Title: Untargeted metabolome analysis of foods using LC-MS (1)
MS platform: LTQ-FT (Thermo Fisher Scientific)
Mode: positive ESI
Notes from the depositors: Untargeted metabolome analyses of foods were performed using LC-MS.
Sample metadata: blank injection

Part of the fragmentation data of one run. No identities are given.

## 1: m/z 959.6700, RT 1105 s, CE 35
strong (>30%): 833.3018

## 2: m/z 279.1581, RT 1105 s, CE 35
strong (>30%): 167.0163 204.9625
medium (5-30%): 148.8653 220.9895 233.0242 243.1532 261.0353
weak (<5%): 194.7895 203.1360 208.9745 223.1918 234.9013 237.2747 256.1910

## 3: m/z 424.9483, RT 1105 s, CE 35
strong (>30%): 211.0476 239.0276 285.1443 286.1107 341.7100 347.9355 361.2916 366.3705 368.2387 380.1688 387.0138 406.8865 409.3828
medium (5-30%): 162.9886 181.8117 205.1867 283.3162 307.3275 378.4301 379.2900 388.8961

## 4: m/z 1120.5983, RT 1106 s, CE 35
strong (>30%): 778.2285 878.1826 890.1515 990.2087
medium (5-30%): 471.0878 644.1294

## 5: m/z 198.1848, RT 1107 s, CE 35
strong (>30%): 82.9296 94.9257 96.9714 107.0778 121.0575 180.0119
medium (5-30%): 68.9446 72.0101 85.0004 86.0499 93.0677 96.0733 99.9923 109.0518 113.9875 123.1341 124.0965 125.0667 128.1519 130.0020 135.0883 142.0292 180.9245 181.9846
weak (<5%): 78.9824 116.0076 154.1222 163.2079

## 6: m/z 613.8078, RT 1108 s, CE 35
strong (>30%): 402.8024 442.2560 548.4304 558.0059 584.3192 595.7411 611.4078
medium (5-30%): 455.3872 534.3956 552.8588 567.7469

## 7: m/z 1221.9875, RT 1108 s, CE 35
strong (>30%): 1090.0632
medium (5-30%): 779.1394 878.2592 890.2181 936.4099 978.2788 979.1190 990.1494 991.3427 1091.1594
weak (<5%): 409.0183 655.1395 738.9286 778.4811 846.2072 858.0627 879.0892 891.3704 958.3556

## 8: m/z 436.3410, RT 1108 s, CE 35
strong (>30%): 391.1175
medium (5-30%): 399.7255 406.6581 418.8664
weak (<5%): 148.9465 279.2374

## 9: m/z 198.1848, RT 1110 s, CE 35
strong (>30%): 80.9478 82.9769 96.9565 106.9498 111.0158 113.9852 121.0753 156.8538 163.0545 180.0836
medium (5-30%): 67.0386 68.9950 72.0932 78.8751 86.0143 93.0922 94.9707 109.0151 125.0631 128.0526 138.8987 142.1140 173.8844 189.1561
weak (<5%): 124.0741 137.0919 137.9692 178.0776

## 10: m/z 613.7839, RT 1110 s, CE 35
strong (>30%): 309.2868 356.2094 358.1251 411.7864 435.3027 442.8409 455.2933 473.1880 485.1227 487.2266 567.7844 569.8087 581.7672 597.1442
medium (5-30%): 463.5063

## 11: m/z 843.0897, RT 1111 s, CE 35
strong (>30%): 746.1133 826.0154

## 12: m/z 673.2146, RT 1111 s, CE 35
strong (>30%): 638.7392 654.7984
medium (5-30%): 627.1875 628.7416 630.9500 642.2388 645.9000 649.7856 655.6013 664.3284
